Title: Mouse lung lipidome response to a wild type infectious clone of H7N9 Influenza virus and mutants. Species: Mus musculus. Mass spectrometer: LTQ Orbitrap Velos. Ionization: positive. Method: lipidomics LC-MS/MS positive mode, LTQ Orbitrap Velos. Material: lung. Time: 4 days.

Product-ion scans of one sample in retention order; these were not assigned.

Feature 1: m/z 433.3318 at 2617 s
98.9843 100
149.0233 42
149.0453 6
151.0418 6
208.9533 9
210.9500 13
345.0136 12
361.0264 8
362.0262 5
363.0244 18

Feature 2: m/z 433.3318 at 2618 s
85.0834 29
127.0559 47
141.0711 60
148.9287 29
275.1003 100
289.0929 86
307.1491 24
320.9252 37
322.9172 30
345.0063 38

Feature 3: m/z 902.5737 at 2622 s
286.9468 53
456.3057 19
470.3345 31
717.7611 44
791.6085 84
817.5426 30
842.7959 32
866.9658 24
884.6185 100
885.7231 27

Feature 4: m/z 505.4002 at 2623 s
223.0998 9
281.0434 50
282.0835 34
283.0533 100
301.1655 8
343.1102 14
417.0772 43
460.3345 36
487.5371 23
488.8986 11

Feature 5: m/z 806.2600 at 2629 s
281.0397 34
371.1664 39
372.1478 34
431.0910 37
445.1473 36
447.2278 39
503.2235 36
505.1327 85
521.2259 36
743.1315 100

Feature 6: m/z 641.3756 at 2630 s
194.9690 100
341.2405 6
381.3640 4
456.3545 6
469.3900 4
578.5646 5
581.4940 4
595.8419 4
623.4380 16
624.4180 8

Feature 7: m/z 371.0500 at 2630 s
116.9681 14
159.0150 3
195.0359 100
268.9498 8
285.0097 6
310.9970 10
329.0075 11
353.0436 4
355.0699 7
371.0546 6

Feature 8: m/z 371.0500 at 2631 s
147.0350 3
194.9743 9
241.1104 4
259.1239 11
294.9377 5
311.0309 4
328.9744 39
353.1948 10
355.0483 100
355.8173 2

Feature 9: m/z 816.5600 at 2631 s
198.9444 8
513.4952 10
560.5056 5
599.5468 100
602.6145 5
629.7204 5
631.7273 24
645.6709 5
771.6021 4
798.6798 11

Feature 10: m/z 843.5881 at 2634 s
313.3792 1
587.1089 2
599.5442 100
600.1951 4
625.5952 7
626.5590 44
627.5936 1
658.7491 1
798.6160 3
825.6948 2

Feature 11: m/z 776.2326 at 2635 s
149.0455 15
184.0739 12
223.0639 18
281.0499 24
285.0100 18
299.0620 30
341.0190 19
355.0698 100
359.0284 28
429.0808 9

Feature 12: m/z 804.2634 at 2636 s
280.9828 42
297.0700 11
341.0128 12
355.0295 39
371.0746 49
429.0485 62
445.0925 47
503.0723 100
519.1992 19
741.2563 57

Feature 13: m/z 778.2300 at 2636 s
281.1190 10
371.0948 14
373.0687 14
429.0936 9
431.1119 14
447.1718 16
503.1639 14
504.2125 10
505.1193 28
743.1161 100

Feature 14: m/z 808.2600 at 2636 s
283.0929 24
284.1039 26
373.1989 27
431.0846 33
505.1941 31
506.1634 21
507.2313 48
623.5607 100
744.6382 22
745.3481 56

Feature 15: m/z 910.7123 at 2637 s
283.0285 19
628.4923 14
648.5414 14
649.5366 14
650.6047 38
725.6675 16
791.5006 100
792.4952 32
892.2147 18
892.8174 24

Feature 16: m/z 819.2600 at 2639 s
194.9712 4
575.5496 20
601.4891 39
602.5688 42
625.5199 8
634.7360 4
647.5021 100
648.3655 5
758.8324 2
801.5278 3

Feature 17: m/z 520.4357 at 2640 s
155.1427 16
420.8964 13
439.2415 12
447.4137 56
457.3519 20
460.5291 16
475.2891 100
502.3801 64
503.2979 69
504.1749 30

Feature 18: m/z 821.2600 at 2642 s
120.9661 18
184.0735 34
195.0027 93
196.0055 7
222.0136 100
338.2840 5
621.4898 15
622.4852 10
648.4923 10
649.5128 5

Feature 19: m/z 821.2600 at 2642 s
221.9921 36
576.6025 11
577.5841 9
603.6594 8
621.5535 16
626.7761 25
647.7349 14
648.5322 100
649.6014 21
719.5281 16

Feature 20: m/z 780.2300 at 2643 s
184.0438 12
431.0959 15
447.1865 11
505.1221 17
506.1112 13
507.1955 20
744.3671 21
745.1720 100
761.6086 13
762.5822 10

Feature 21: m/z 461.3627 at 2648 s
85.1033 24
99.0939 26
141.0182 49
148.9436 14
155.0764 41
289.0536 60
303.1371 29
307.1598 100
321.1369 85
443.3102 33

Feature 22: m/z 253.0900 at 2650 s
169.1228 8
193.1093 19
194.9862 72
197.1799 7
207.2385 11
210.9673 77
217.2049 19
225.1936 6
235.1737 100
236.1221 7

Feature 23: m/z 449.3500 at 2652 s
85.1131 22
99.0582 19
141.0623 67
142.0606 54
143.1681 13
289.0563 35
290.1480 100
291.1221 95
308.1619 21
309.1642 28

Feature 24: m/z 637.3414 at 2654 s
229.0202 6
285.1263 6
297.0995 16
311.1236 4
353.2230 23
367.2191 10
375.1314 37
431.2110 100
432.1841 7
581.3025 18

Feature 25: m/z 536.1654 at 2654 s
149.0450 68
167.0556 13
221.0844 13
281.0515 72
299.0621 100
326.9655 10
341.0185 9
344.9766 32
359.0289 13
415.0371 18

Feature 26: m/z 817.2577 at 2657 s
104.0078 7
134.1612 7
146.9289 8
184.0732 18
198.9741 100
216.9825 9
439.2244 8
538.2512 8
562.2521 14
601.5176 58

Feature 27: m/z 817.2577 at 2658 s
198.9663 6
562.2142 3
600.5958 3
601.5291 100
602.7133 2
633.6815 12
645.6050 5
646.6187 2
773.5835 2
800.3386 4

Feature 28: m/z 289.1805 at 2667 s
106.0564 32
107.1271 13
179.0729 17
228.1578 19
228.9838 36
231.1093 12
243.1208 13
244.1353 26
271.2578 100
272.2189 36

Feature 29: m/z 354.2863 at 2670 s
87.1053 1
103.0408 100
175.0413 71
267.0151 8
294.1848 1
309.1636 3
335.6740 1
336.3905 10
337.2252 33

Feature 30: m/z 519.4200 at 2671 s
281.0039 14
429.0748 20
445.2575 17
461.3696 12
473.3985 14
474.3258 39
500.5954 12
501.4563 100
502.3216 42
503.2129 52

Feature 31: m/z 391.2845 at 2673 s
113.0473 32
148.9687 97
166.9397 26
233.1308 2
261.0177 26
279.1077 100
289.2157 2
345.3487 2
373.2618 8
374.1935 3

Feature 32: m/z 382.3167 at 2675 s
94.1167 3
103.0755 100
165.0800 4
170.0955 4
242.1214 4
326.2203 34
343.1041 4

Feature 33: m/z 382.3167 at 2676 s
103.0630 100
175.0633 65
284.2568 3
322.1298 8
325.1511 8
326.2867 16
337.2519 31
347.3745 5
364.2034 27
365.2877 9

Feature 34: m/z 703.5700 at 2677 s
184.0162 100
184.9982 33
186.0246 13
643.6782 2
644.5881 2
645.4472 2
671.3945 2
685.6102 22
686.5947 3

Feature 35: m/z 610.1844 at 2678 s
104.1071 26
149.0448 40
184.0733 74
221.0843 50
239.0951 25
281.0515 28
285.0098 100
299.0620 42
355.0699 68
400.9847 25

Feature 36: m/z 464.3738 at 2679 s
97.0652 50
99.0432 49
100.1123 100
113.0965 47
123.0801 45
149.0236 81
156.1750 65
157.1786 60
171.1384 66
184.0742 50

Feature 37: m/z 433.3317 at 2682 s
85.1110 30
127.0702 52
141.0889 59
148.9515 20
275.0855 100
289.0971 89
293.1232 27
307.2623 26
321.0365 41
322.8837 33

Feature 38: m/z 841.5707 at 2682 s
95.0860 15
184.0732 86
198.9744 84
243.9981 22
278.2694 11
415.2265 19
463.2202 62
538.2491 15
586.2507 46
656.5694 100

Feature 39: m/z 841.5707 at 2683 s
624.6240 6
655.7368 10
656.6084 100
657.6222 3
701.5421 14
723.6790 5
767.6090 5
783.3892 3
823.6685 9
824.6853 4

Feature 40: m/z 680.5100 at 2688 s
124.9999 1
184.0735 100
185.0772 27
186.0779 14
680.5186 1

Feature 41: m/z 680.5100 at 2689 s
183.9604 100
184.9145 40
185.9922 15
495.4333 2
599.5562 2
617.6819 11
627.0867 2
635.5328 13
662.6039 10
663.5165 6

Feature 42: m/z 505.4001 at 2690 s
282.1253 19
283.0610 31
431.3596 16
445.2011 29
459.7717 27
460.4162 100
487.3919 82
488.3851 21
489.2636 23
490.2502 22

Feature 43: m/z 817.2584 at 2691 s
184.0733 16
193.0375 7
195.0042 8
198.9744 100
216.9852 5
266.2845 5
327.2291 4
513.2636 7
535.2386 5
743.4564 4

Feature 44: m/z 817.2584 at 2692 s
198.8946 59
535.3880 30
599.6353 57
600.5618 70
631.8000 57
632.5945 86
645.5614 48
757.7520 38
798.7056 50
799.6056 100

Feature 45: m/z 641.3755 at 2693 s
194.9850 100
456.4423 9
517.6039 31
518.4049 7
581.7606 8
583.2102 8
596.4679 6
605.3524 7
623.3870 28
624.4602 10

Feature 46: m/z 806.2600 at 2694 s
281.1021 48
371.0088 45
373.1399 39
429.1162 49
431.1606 40
505.1535 100
621.5380 44
743.2754 89
787.6189 39
788.5874 62

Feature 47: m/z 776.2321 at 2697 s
184.0197 13
281.0029 16
355.0721 19
371.0771 29
429.1013 27
445.0912 21
503.1248 48
519.1591 14
717.5732 8
741.0717 100

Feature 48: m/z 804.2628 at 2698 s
184.0101 25
281.0646 48
355.0670 57
371.0609 56
429.0928 66
445.0904 64
503.0844 100
519.1583 30
619.6179 28
741.2042 78

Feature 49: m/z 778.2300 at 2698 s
183.9578 44
361.3315 29
371.0587 10
373.0831 12
418.3328 71
503.0966 11
505.1633 32
743.1359 100
759.8462 10
760.5967 48

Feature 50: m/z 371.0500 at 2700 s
129.0320 11
146.9883 12
195.0366 24
241.2509 8
259.1516 39
295.0214 14
310.9750 12
329.0316 100
352.9637 25
355.0925 54

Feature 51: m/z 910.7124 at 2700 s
148.1757 7
184.0739 11
256.0032 6
283.0191 100
284.0217 15
389.0301 8
423.2993 8
496.1715 5
594.6855 6
628.5369 17

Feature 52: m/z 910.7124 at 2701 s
283.0557 45
627.5459 15
628.7300 18
650.5999 100
651.6854 37
725.6915 23
791.5741 28
850.6780 27
874.5143 18
892.6364 33

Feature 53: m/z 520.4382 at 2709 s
282.1812 10
461.4157 26
462.6550 12
463.3641 18
476.3673 49
477.2368 11
502.3671 12
503.4147 100
504.4508 35
513.0082 13

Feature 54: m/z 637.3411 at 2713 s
311.1493 5
337.2043 4
353.2183 6
367.2345 13
375.1264 40
385.2394 5
417.2121 4
431.2143 100
432.1676 4
581.3107 8

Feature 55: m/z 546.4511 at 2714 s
361.3385 3
441.1974 8
446.3994 3
447.2983 100
459.1841 12
483.2849 7
501.1916 9
503.3466 3
528.3488 28
529.4567 34

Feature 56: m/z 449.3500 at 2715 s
85.0891 18
99.0907 14
141.0453 52
142.0710 43
289.1365 36
290.1403 82
291.1270 100
308.1614 11
309.1625 20
431.3586 14

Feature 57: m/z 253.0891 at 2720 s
137.0923 6
168.9715 9
193.0322 13
195.0084 74
197.2173 7
207.1483 21
210.9672 69
217.1009 19
235.1065 100
235.8392 8

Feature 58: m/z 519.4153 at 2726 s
123.0728 7
225.2385 9
281.0332 9
415.0342 11
456.3723 9
461.2841 11
474.3940 36
501.5974 100
502.6690 20
503.2695 18

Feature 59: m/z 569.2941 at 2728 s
345.0437 1
401.1074 20
457.1701 100
513.2321 13

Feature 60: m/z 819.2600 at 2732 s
184.0740 14
195.0029 100
198.9742 38
463.2195 45
481.2321 18
505.2337 18
602.5266 11
625.5231 10
647.4998 19
677.5096 15
